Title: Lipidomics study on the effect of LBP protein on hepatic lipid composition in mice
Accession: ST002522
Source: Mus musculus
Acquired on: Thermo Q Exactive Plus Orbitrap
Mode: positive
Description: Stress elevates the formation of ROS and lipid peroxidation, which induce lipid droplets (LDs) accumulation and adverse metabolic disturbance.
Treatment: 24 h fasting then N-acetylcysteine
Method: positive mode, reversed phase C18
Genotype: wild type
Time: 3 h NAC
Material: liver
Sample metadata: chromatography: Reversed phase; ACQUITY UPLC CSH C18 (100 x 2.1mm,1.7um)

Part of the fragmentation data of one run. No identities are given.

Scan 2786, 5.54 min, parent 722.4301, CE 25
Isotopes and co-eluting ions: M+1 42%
102.1280:999

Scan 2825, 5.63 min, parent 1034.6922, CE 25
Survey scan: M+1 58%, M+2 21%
1034.6846:999 798.5580:190 301.2379:520 259.1694:376

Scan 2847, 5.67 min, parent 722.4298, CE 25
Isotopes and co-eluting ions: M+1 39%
386.2362:35 102.1280:999

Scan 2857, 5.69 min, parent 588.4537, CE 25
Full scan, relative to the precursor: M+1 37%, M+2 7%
102.1280:999

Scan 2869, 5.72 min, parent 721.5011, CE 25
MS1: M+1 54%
721.5013:999 441.2601:52 429.3287:19 419.2213:78 385.2340:312 376.1682:20 337.2730:42 301.2093:15 293.1264:28 184.0731:21

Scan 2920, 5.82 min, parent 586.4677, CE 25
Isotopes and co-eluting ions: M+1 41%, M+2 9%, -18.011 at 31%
586.4672:999 284.2941:363

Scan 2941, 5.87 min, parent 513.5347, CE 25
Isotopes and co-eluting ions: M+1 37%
513.5345:446 284.2940:999 256.2628:963

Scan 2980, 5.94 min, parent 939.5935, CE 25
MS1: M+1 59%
939.5919:999 661.4073:15 234.9162:6 234.8860:12

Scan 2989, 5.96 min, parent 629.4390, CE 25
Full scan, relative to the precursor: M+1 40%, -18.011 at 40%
629.4368:999 611.4274:114 477.3176:10 463.3005:13 407.2748:30 373.1974:19 301.2195:11 293.2104:22 275.2007:8 221.1137:18

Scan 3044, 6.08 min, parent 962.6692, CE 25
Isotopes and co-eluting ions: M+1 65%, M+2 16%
962.6688:999 864.4788:240 731.4137:176 637.2975:237 581.2396:176 527.2960:410 471.2370:301 415.1724:243 301.2382:226 184.0727:356

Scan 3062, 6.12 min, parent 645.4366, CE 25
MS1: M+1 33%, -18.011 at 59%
645.4296:999 627.4146:32 571.4297:19 477.3141:27 447.3080:17 301.2113:17 247.1300:23 219.1350:14 219.0983:14 149.0571:51

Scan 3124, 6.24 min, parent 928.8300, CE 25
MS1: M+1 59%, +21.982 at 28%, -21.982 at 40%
601.5179:562 525.9630:397 430.9843:404 340.2906:672 339.2866:999 338.2775:637 337.2730:472 314.9661:386 293.2089:463 184.0720:445
